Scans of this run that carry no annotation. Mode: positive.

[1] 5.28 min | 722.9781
102.0719:16 117.0959:4 124.0860:13 131.0757:8 133.0919:100 134.0952:6 144.0832:24 146.1002:9 155.1051:17 166.0972:15 168.1131:3 175.1046:9 177.1198:64 178.1229:6 188.1107:8 199.1332:7 210.1248:3 219.1315:3 221.1480:20 243.1614:6 265.1778:6 309.2049:4

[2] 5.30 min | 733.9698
102.0710:11 124.0861:11 131.0744:4 133.0920:100 134.0943:8 144.0833:46 146.1006:7 155.1065:10 166.0969:30 175.1048:6 177.1201:63 178.1234:7 188.1106:16 199.1334:6 210.1248:8 221.1481:22 232.1398:7 254.1537:4 265.1745:5 287.1599:5 569.3435:4 701.4249:5

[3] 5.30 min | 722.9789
102.0717:13 117.0963:4 124.0855:12 129.1086:12 131.0774:6 133.0918:100 134.0952:7 136.0811:8 144.0835:22 146.1011:9 155.1051:14 157.0931:5 166.0971:20 175.1026:7 177.1198:53 178.1230:9 188.1101:9 199.1352:6 221.1470:18 233.1765:5 265.1754:7 309.2072:6

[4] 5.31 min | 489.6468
89.0640:2 102.0721:44 111.0779:4 113.0636:2 115.0811:2 117.0958:3 124.0863:32 131.0759:5 133.0919:100 134.0950:4 144.0823:3 146.0996:17 152.0643:3 155.1060:12 159.1087:3 166.0966:2 168.1131:3 175.1046:5 177.1200:40 178.1223:5 221.1478:6 283.1864:2

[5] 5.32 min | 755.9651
102.0698:7 124.0829:8 131.0726:5 133.0888:100 134.0915:6 144.0798:57 146.0957:4 155.1016:9 166.0934:41 175.0993:7 177.1155:68 178.1195:5 188.1060:25 199.1298:4 210.1200:15 221.1428:22 232.1339:11 243.1238:4 265.1700:7 276.1579:4 309.1949:5 745.4327:4

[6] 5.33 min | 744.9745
102.0697:12 117.0930:5 124.0833:10 129.1041:4 131.0733:5 133.0888:100 134.0921:7 144.0794:20 146.0961:8 155.1012:15 166.0928:19 168.1085:4 175.0998:7 177.1155:73 178.1181:8 188.1073:13 199.1279:10 210.1189:5 221.1428:21 243.1531:3 265.1695:6 309.1974:4

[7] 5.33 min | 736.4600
102.0695:30 110.0744:3 111.0755:4 115.0773:5 117.0930:7 120.0818:4 124.0828:18 129.1055:3 131.0739:6 133.0886:100 134.0915:4 146.0972:17 155.1018:31 159.1016:4 168.1087:5 175.0996:4 177.1154:52 178.1187:7 199.1279:7 221.1413:11 265.1671:4 353.2200:4

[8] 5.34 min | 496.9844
102.0697:43 111.0761:4 113.0621:3 117.0940:5 124.0829:29 131.0719:4 133.0888:100 134.0926:6 144.0790:13 146.0959:14 155.1023:12 166.0918:6 168.1091:5 175.1003:5 177.1156:55 178.1187:6 221.1414:12 305.1602:4 349.1899:10 393.2166:8 437.2425:10 481.2723:9

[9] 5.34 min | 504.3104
102.0695:30 124.0825:28 133.0885:100 134.0926:6 137.0646:6 144.0795:37 146.0967:17 152.0626:7 155.1020:18 166.0936:15 174.0753:10 175.0985:5 177.1154:60 178.1184:10 188.1068:7 196.0894:10 221.1437:23 233.0738:6 287.1529:5 349.1855:5 393.2150:6 481.2701:9

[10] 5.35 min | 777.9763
102.0695:5 124.0823:8 129.1046:8 131.0718:5 133.0884:100 134.0914:7 144.0794:59 155.1013:8 166.0930:39 175.0995:7 177.1150:68 178.1190:6 187.1461:6 188.1063:27 199.1281:6 210.1203:13 221.1422:23 232.1326:9 260.1103:8 265.1703:8 309.1946:5 375.2044:6

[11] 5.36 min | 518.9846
102.0691:18 124.0828:17 131.0650:6 133.0883:100 137.0650:6 144.0792:47 146.0956:10 152.0613:13 155.1012:9 166.0927:24 174.0757:12 177.1156:64 178.1169:7 188.1054:13 196.0884:9 199.0984:6 221.1415:23 233.0728:6 265.1683:6 393.2177:6 437.2425:7 481.2704:8

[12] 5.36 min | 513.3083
102.0694:35 111.0742:3 124.0831:24 131.0727:5 133.0884:100 134.0921:6 144.0792:17 146.0961:17 155.1013:11 166.0922:9 168.1094:5 175.0990:4 177.1149:58 178.1186:4 188.1052:3 190.1230:3 221.1425:12 305.1605:4 349.1884:9 393.2162:9 437.2434:9 481.2710:7

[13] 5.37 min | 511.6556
102.0695:35 111.0747:3 117.0929:4 124.0827:31 131.0729:4 133.0886:100 134.0910:7 144.0787:19 146.0960:20 155.1010:13 166.0934:9 168.1101:6 175.1000:4 177.1152:58 178.1176:6 221.1419:13 265.1700:3 305.1619:5 349.1891:7 393.2157:10 437.2422:10 481.2696:9

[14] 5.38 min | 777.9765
102.0682:6 124.0828:8 129.1042:19 131.0728:7 133.0881:100 134.0922:7 144.0797:46 149.0767:7 155.1021:11 166.0923:37 175.0990:6 177.1150:63 187.1455:13 188.1059:23 210.1207:8 215.1424:7 221.1407:22 232.1309:10 254.1468:6 260.1098:11 265.1674:12 373.1974:6

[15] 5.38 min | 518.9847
102.0689:40 122.0674:4 124.0827:21 133.0881:100 134.0902:6 137.0643:6 139.0535:5 144.0790:29 146.0959:21 152.0618:6 155.1014:10 166.0922:10 174.0752:4 177.1152:57 178.1186:7 188.1060:9 189.0461:4 196.0884:6 218.1013:4 221.1420:13 232.1308:4 437.2396:5

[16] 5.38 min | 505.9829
102.0690:52 111.0746:11 113.0634:5 115.0756:5 117.0932:3 120.0780:4 124.0826:42 131.0708:7 133.0882:100 134.0908:8 135.0939:3 146.0951:12 155.1016:12 159.1032:3 168.1077:3 171.1511:4 175.0939:5 177.1151:48 178.1189:7 200.1048:3 221.1433:4 283.1800:4

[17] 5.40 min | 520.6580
89.0607:1 102.0693:47 111.0745:6 113.0626:2 115.0766:3 117.0935:4 124.0824:26 131.0719:4 133.0881:100 134.0920:7 146.0961:12 155.1010:13 159.1041:2 166.0923:1 168.1093:2 175.0988:2 177.1146:33 178.1188:3 195.1230:1 199.1263:1 221.1428:4 239.1511:1

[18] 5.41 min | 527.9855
102.0691:35 117.0930:4 124.0823:30 131.0721:6 133.0880:100 134.0915:6 144.0788:22 146.0956:20 155.1013:8 166.0917:12 168.1093:4 175.0992:5 177.1147:52 178.1176:5 221.1412:10 305.1596:4 331.1764:4 349.1883:8 393.2144:7 437.2402:8 481.2698:7 525.2943:7

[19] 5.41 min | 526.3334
102.0690:37 111.0745:5 124.0822:38 131.0711:5 133.0881:100 134.0909:6 144.0788:22 146.0953:20 155.1011:12 166.0915:7 168.1088:6 175.0998:6 177.1148:59 178.1169:4 190.1237:3 221.1411:13 265.1668:3 305.1606:4 349.1875:7 393.2143:9 437.2424:9 481.2685:7

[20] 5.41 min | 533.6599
102.0691:26 124.0824:19 131.0634:6 133.0879:100 134.0907:6 137.0643:5 144.0786:36 146.0958:14 152.0604:8 155.1008:7 166.0923:27 174.0742:7 175.0978:6 177.1146:64 188.1057:14 196.0876:8 210.1197:6 221.1414:16 277.1005:6 393.2141:5 481.2666:7 525.2953:6

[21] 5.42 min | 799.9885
102.0684:8 120.0829:8 124.0822:10 129.1042:11 131.0726:11 133.0879:100 134.0922:8 136.0779:18 144.0791:46 146.0968:8 155.1010:12 166.0920:45 175.0976:10 177.1145:71 178.1182:8 188.1054:27 210.1196:15 221.1422:27 232.1312:8 265.1701:13 298.1731:7 309.1982:6

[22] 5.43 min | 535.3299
89.0609:2 102.0689:43 111.0738:4 113.0613:3 115.0766:3 117.0917:4 124.0819:30 131.0713:4 133.0878:100 134.0918:6 144.0785:6 146.0954:18 155.1007:14 159.1028:2 166.0922:2 168.1085:3 175.0990:4 177.1142:44 178.1186:3 188.1045:2 199.1270:2 221.1411:5

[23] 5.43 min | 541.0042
102.0688:36 124.0819:26 131.0718:4 133.0876:100 134.0908:5 144.0781:23 146.0954:24 155.1003:12 166.0919:13 168.1082:6 175.0984:5 177.1141:59 178.1175:5 188.1042:5 190.1219:3 199.1269:4 221.1409:12 349.1873:5 393.2141:7 437.2407:9 481.2675:8 525.2939:6

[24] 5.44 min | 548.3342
102.0683:23 124.0817:22 133.0878:100 134.0918:6 144.0786:63 146.0953:18 152.0611:7 155.1010:11 166.0920:36 174.0756:10 175.0972:6 177.1145:82 188.1045:20 196.0877:8 210.1188:10 221.1408:24 265.1667:6 331.1758:7 349.1877:7 393.2122:7 481.2672:6 525.2949:9

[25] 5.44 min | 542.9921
102.0691:33 124.0822:30 131.0720:5 133.0877:100 134.0910:6 144.0782:23 146.0955:16 155.1004:10 166.0915:9 168.1092:5 175.0984:4 177.1142:53 178.1177:5 188.1044:4 190.1216:3 221.1411:11 305.1599:5 349.1875:5 393.2133:7 437.2404:7 481.2662:9 525.2942:6

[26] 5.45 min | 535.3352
89.0630:3 102.0694:56 103.0722:2 111.0755:5 113.0631:4 115.0770:2 117.0928:5 120.0809:2 124.0832:28 131.0737:5 133.0888:100 134.0917:6 135.1021:2 146.0962:19 155.1023:15 159.1056:2 168.1085:3 175.0989:6 177.1149:40 178.1184:3 199.1254:2 221.1418:7

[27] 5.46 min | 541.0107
102.0694:33 111.0754:4 115.0763:5 124.0836:26 131.0732:8 133.0885:100 134.0919:8 144.0793:20 146.0963:15 155.1025:10 166.0933:9 168.1092:6 177.1153:51 178.1185:5 221.1423:14 305.1599:5 331.1791:5 349.1891:7 393.2163:7 437.2423:8 481.2699:7 525.2955:6

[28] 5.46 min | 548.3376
102.0694:43 111.0756:5 115.0785:2 117.0937:3 124.0828:32 131.0714:5 133.0886:100 134.0924:6 144.0799:9 146.0966:15 155.1017:17 159.1035:3 166.0924:5 168.1103:3 174.0758:2 175.0989:5 177.1152:48 178.1184:4 188.1050:2 199.1290:2 221.1417:9 239.1521:2

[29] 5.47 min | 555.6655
102.0695:34 124.0831:27 133.0887:100 134.0919:6 144.0796:23 146.0966:21 155.1021:14 166.0932:17 168.1093:7 175.0990:6 177.1154:62 178.1181:6 188.1057:8 190.1229:5 199.1287:5 221.1422:15 265.1705:4 349.1890:6 393.2173:10 437.2436:6 481.2701:7 525.2972:5

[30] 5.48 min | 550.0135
89.0618:2 102.0697:44 111.0749:6 113.0622:3 115.0781:3 117.0927:5 124.0834:28 131.0740:5 133.0891:100 134.0921:5 144.0810:1 146.0968:16 155.1022:12 159.1039:3 161.1251:1 168.1099:3 175.1003:3 177.1161:30 178.1189:3 219.1266:1 221.1427:4 309.2014:1

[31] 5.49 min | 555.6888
89.0623:4 102.0702:46 124.0832:38 131.0735:6 133.0890:100 134.0918:7 144.0798:25 146.0974:24 155.1026:12 166.0928:12 168.1106:9 177.1161:80 178.1199:6 188.1065:6 190.1226:4 221.1431:19 305.1638:5 349.1921:6 393.2168:7 437.2462:8 481.2729:8 525.3029:6

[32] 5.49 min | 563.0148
102.0699:29 111.0749:4 117.0933:4 124.0837:20 131.0715:5 133.0891:100 134.0921:5 137.0654:3 144.0797:18 146.0967:16 155.1027:14 166.0941:10 168.1099:2 175.0992:6 177.1162:54 178.1205:6 188.1085:6 210.1214:5 221.1425:11 265.1690:3 331.1815:3 437.2455:3

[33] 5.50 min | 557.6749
102.0699:32 111.0756:8 117.0934:4 124.0829:30 131.0743:6 133.0888:100 134.0916:11 144.0793:23 146.0966:16 155.1027:10 166.0932:8 175.0998:5 177.1159:46 178.1183:6 188.1062:7 221.1429:12 349.1934:5 419.2318:4 437.2449:9 438.2462:4 481.2707:6 525.2998:7

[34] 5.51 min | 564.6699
102.0666:37 111.0725:4 113.0586:2 115.0731:3 117.0892:4 124.0792:30 131.0688:5 133.0848:100 134.0875:6 142.0892:1 144.0748:3 146.0926:14 155.0973:13 159.0992:3 166.0866:1 168.1050:4 175.0941:4 177.1100:43 178.1127:2 199.1233:2 221.1353:5 327.1971:2

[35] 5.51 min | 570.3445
102.0664:33 111.0707:4 124.0793:30 131.0685:5 133.0848:100 134.0884:6 144.0751:25 146.0917:21 155.0973:17 166.0883:10 168.1047:6 175.0939:5 177.1100:57 178.1130:4 188.1005:6 199.1231:4 221.1356:15 349.1797:5 393.2030:6 437.2297:6 481.2560:5 525.2794:5

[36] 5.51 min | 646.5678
110.0698:52 120.0795:57 129.1004:21 130.0847:16 136.0743:100 147.1110:24 171.1114:16 181.1015:17 201.0845:15 209.1003:24 248.1117:18 248.1578:59 266.1203:32 337.1939:31 349.2017:19 365.1879:23 379.1784:16 436.2241:21 446.2544:59 447.2590:15 493.2469:16 622.2872:36

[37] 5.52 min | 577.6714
102.0667:20 124.0793:18 131.0623:5 133.0845:100 134.0883:5 144.0750:40 146.0916:12 152.0570:6 155.0970:12 166.0876:29 174.0709:6 175.0934:5 177.1100:62 178.1140:6 188.1010:16 196.0833:5 210.1135:8 221.1354:19 232.1271:6 393.2042:7 437.2302:5 481.2548:6

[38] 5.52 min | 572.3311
102.0662:33 117.0894:5 124.0789:35 131.0695:8 133.0842:100 134.0880:7 144.0753:18 146.0920:24 155.0974:18 166.0878:12 168.1055:9 177.1099:65 188.1005:8 221.1354:15 265.1590:5 305.1548:5 349.1790:7 393.2036:7 437.2299:7 481.2571:7 525.2810:5 569.3061:5

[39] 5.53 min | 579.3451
102.0669:40 111.0722:4 113.0591:2 117.0901:5 124.0796:33 131.0686:5 133.0853:100 134.0883:6 144.0752:8 146.0927:18 155.0977:15 159.1001:2 166.0886:7 168.1064:4 174.0692:2 175.0959:5 177.1110:46 178.1142:5 188.1013:3 199.1227:2 219.1206:2 221.1370:8

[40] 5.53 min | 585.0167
102.0668:34 117.0905:4 124.0800:33 131.0692:5 133.0853:100 134.0892:5 144.0762:21 146.0927:21 155.0981:15 166.0895:13 168.1058:6 175.0953:5 177.1109:59 178.1148:6 188.1024:4 221.1367:12 349.1807:5 393.2067:7 437.2327:6 481.2596:7 525.2833:6 569.3108:5

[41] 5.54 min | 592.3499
102.0666:20 124.0799:16 131.0629:5 133.0852:100 134.0888:6 144.0757:57 146.0918:10 152.0585:5 155.0976:11 166.0889:40 174.0710:7 175.0932:6 177.1109:71 178.1144:6 188.1010:20 210.1137:9 221.1367:22 232.1284:6 265.1623:7 393.2076:6 437.2330:7 481.2583:6

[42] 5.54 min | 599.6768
102.0667:11 124.0797:7 133.0852:100 144.0759:83 146.0932:10 166.0886:59 177.1111:77 188.1018:28 210.1146:20 221.1361:26 232.1285:12 254.1414:11 265.1628:7

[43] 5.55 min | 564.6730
102.0675:55 111.0746:8 124.0795:38 129.1021:12 131.0668:9 133.0848:100 134.0890:9 144.0762:8 146.0923:20 155.0974:22 159.1059:10 177.1094:25 212.1305:9 213.0860:12 217.0974:8 219.1151:10 221.1385:13 226.1591:11 279.1809:9 411.2715:8 415.2450:9 547.9755:8

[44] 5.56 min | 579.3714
89.0621:3 102.0710:54 103.0704:2 111.0770:4 115.0798:3 117.0949:7 120.0825:2 124.0847:33 131.0743:7 133.0905:100 134.0924:5 144.0797:2 146.0979:20 155.1037:15 159.1082:2 168.1140:5 175.1027:4 177.1179:40 178.1214:2 199.1300:2 219.1293:2 221.1455:2

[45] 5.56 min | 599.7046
102.0712:28 124.0850:29 131.0743:6 133.0905:100 134.0932:6 144.0813:31 146.0981:17 155.1040:18 166.0948:21 168.1121:6 175.1012:8 177.1177:66 178.1213:6 188.1092:8 210.1223:4 221.1453:14 349.1940:5 393.2217:6 437.2493:7 481.2762:6 525.3053:5 569.3318:6

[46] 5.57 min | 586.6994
102.0708:45 124.0845:45 131.0727:16 133.0901:100 134.0929:12 144.0812:34 146.0986:26 155.1055:7 166.0957:17 168.1121:10 177.1176:70 178.1218:9 190.1241:12 221.1475:13 266.1750:9 349.1935:10 393.2220:13 437.2522:12 481.2798:14 525.3022:8 558.0341:8 569.3321:8

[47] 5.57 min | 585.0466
102.0714:34 124.0856:26 131.0721:11 133.0901:100 144.0819:20 146.0982:12 155.1046:6 166.0953:8 168.1103:14 175.1053:10 177.1180:53 188.1077:6 199.1304:9 210.1197:6 215.1300:7 221.1445:10 243.1291:10 393.2276:6 435.2308:7 437.2481:8 481.2762:9 558.0408:6

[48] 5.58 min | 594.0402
89.0621:1 102.0699:43 111.0746:6 113.0625:2 115.0777:3 117.0935:5 124.0834:31 131.0728:5 133.0888:100 134.0920:5 146.0967:18 155.1026:14 159.1042:3 168.1107:6 175.0991:6 177.1161:36 178.1192:2 199.1292:4 219.1232:1 221.1416:6 222.1448:1 265.1722:1

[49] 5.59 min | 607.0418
102.0699:36 111.0750:2 113.0619:3 115.0779:3 117.0924:4 124.0833:30 131.0728:4 133.0889:100 134.0921:6 144.0797:6 146.0967:18 155.1023:15 159.1048:3 166.0933:6 168.1089:4 175.0994:5 177.1160:45 178.1193:4 188.1058:3 199.1284:3 221.1433:8 232.1340:2

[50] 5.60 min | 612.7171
102.0695:33 111.0741:4 117.0931:3 124.0831:32 131.0722:5 133.0888:100 134.0921:9 144.0797:18 146.0960:20 155.1023:14 166.0929:14 168.1100:7 175.0997:6 177.1157:59 178.1188:4 188.1063:9 190.1232:5 199.1291:6 210.1190:5 221.1429:14 265.1694:4 481.2700:4

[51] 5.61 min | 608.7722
102.0795:41 111.0859:5 113.0730:3 115.0878:4 117.1038:5 124.0948:30 131.0848:5 133.1015:100 134.1043:4 144.0925:4 146.1101:16 155.1157:16 159.1190:2 161.1343:1 166.1079:2 168.1250:3 175.1169:3 177.1320:39 178.1352:3 199.1460:3 221.1630:5 265.1962:2

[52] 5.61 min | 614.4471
102.0789:29 124.0948:33 131.0842:7 133.1007:100 134.1042:10 144.0930:27 146.1099:27 155.1163:16 166.1084:16 168.1252:7 175.1154:6 177.1320:64 178.1351:6 188.1242:8 199.1461:6 221.1621:15 265.1923:5 349.2244:6 393.2548:6 437.2841:7 481.3121:5 569.3806:5

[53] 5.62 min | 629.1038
102.0793:19 124.0948:21 131.0848:7 133.1011:100 134.1044:10 144.0932:45 146.1109:18 155.1160:20 166.1085:37 175.1161:7 177.1318:76 178.1352:6 188.1241:22 210.1405:14 221.1630:21 232.1559:8 254.1709:8 265.1937:6 349.2224:6 393.2558:7 437.2851:7 613.4074:6

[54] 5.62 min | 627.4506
102.0793:28 113.0725:4 124.0945:29 131.0846:6 133.1010:100 134.1049:8 144.0933:22 146.1099:21 155.1165:19 166.1077:18 168.1259:5 177.1321:62 178.1362:6 188.1237:10 199.1473:7 210.1402:5 221.1630:14 232.1542:4 265.1944:5 393.2531:4 437.2844:4 481.3150:4

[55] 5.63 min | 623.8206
102.0854:11 111.0920:2 124.1021:8 131.0919:2 133.1089:26 144.1011:1 146.1186:5 155.1255:4 175.1268:2 177.1424:12 221.1760:2 332.0113:2 394.0394:3 414.0481:2 416.0441:2 456.0660:3 476.0765:3 478.0729:6 540.0997:10 541.1008:2 558.1127:4 622.1380:100

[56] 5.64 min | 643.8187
102.0853:12 124.1020:14 133.1090:100 134.1116:10 144.1015:74 146.1182:13 155.1259:10 166.1182:51 177.1424:77 178.1467:8 188.1360:38 210.1525:18 221.1759:26 232.1692:14 254.1852:9 265.2089:9 375.2643:6 569.4111:7 613.4466:6

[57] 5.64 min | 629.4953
102.0852:34 111.0921:7 124.1015:27 131.0929:5 133.1089:100 134.1134:5 144.1016:26 146.1187:25 155.1257:13 159.1279:4 166.1179:19 168.1354:11 175.1262:6 177.1426:54 178.1438:7 188.1351:9 199.1592:7 221.1760:12 265.2111:5 349.2408:6 437.3124:5 481.3435:5

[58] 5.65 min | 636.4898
102.0851:34 111.0922:5 117.1119:4 124.1021:24 131.0905:5 133.1089:100 134.1118:7 144.1017:23 146.1188:19 155.1259:20 166.1181:14 168.1349:4 175.1246:4 177.1426:53 178.1470:4 188.1355:7 199.1614:4 210.1514:6 221.1766:15 232.1699:3 265.2085:4 309.2471:4

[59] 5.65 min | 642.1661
102.0851:36 124.1019:35 131.0935:6 133.1089:100 134.1122:7 144.1015:32 146.1185:20 155.1253:15 166.1183:22 168.1350:6 175.1260:6 177.1426:69 178.1462:6 188.1352:14 190.1517:5 199.1594:9 210.1529:8 221.1768:19 232.1695:5 265.2110:5 287.1943:5 525.3792:5

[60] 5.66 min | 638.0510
102.0674:45 111.0722:6 113.0596:5 115.0747:2 117.0908:4 124.0802:34 131.0689:6 133.0855:100 134.0891:6 144.0759:6 146.0931:21 155.0983:19 159.1002:4 166.0885:2 168.1068:4 175.0954:5 177.1113:51 178.1148:4 199.1237:4 210.1153:2 221.1360:6 265.1620:3

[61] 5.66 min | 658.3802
102.0671:18 122.0620:7 124.0799:11 131.0692:10 133.0853:100 134.0893:7 144.0758:80 146.0921:12 155.0969:13 166.0894:71 177.1113:94 178.1146:9 188.1017:44 210.1151:34 221.1373:29 232.1281:18 254.1417:10 287.1442:8 375.1977:8 419.2226:9 481.2567:8 613.3382:7

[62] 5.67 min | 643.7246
102.0670:34 124.0800:33 131.0691:6 133.0854:100 134.0887:4 144.0760:22 146.0934:17 155.0972:16 166.0882:15 168.1063:11 175.0954:5 177.1115:53 178.1164:5 188.1027:6 190.1201:5 199.1243:5 210.1138:5 221.1367:18 349.1835:4 393.2085:5 437.2336:6 569.3093:4

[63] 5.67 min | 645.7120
102.0675:34 111.0726:6 124.0801:30 131.0687:8 133.0853:100 134.0893:5 144.0757:25 146.0928:25 155.0981:19 166.0888:14 168.1059:10 175.0949:6 177.1116:65 178.1167:4 188.1015:11 190.1201:4 199.1224:8 221.1376:17 393.2081:4 437.2318:6 481.2571:4 525.2885:4

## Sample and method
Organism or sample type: Homo sapiens
Instrument: maXis
Study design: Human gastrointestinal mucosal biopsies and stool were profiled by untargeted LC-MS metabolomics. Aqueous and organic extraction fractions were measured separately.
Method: aqueous extract, maXis
Material: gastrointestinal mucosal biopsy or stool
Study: Human dataset
Accession: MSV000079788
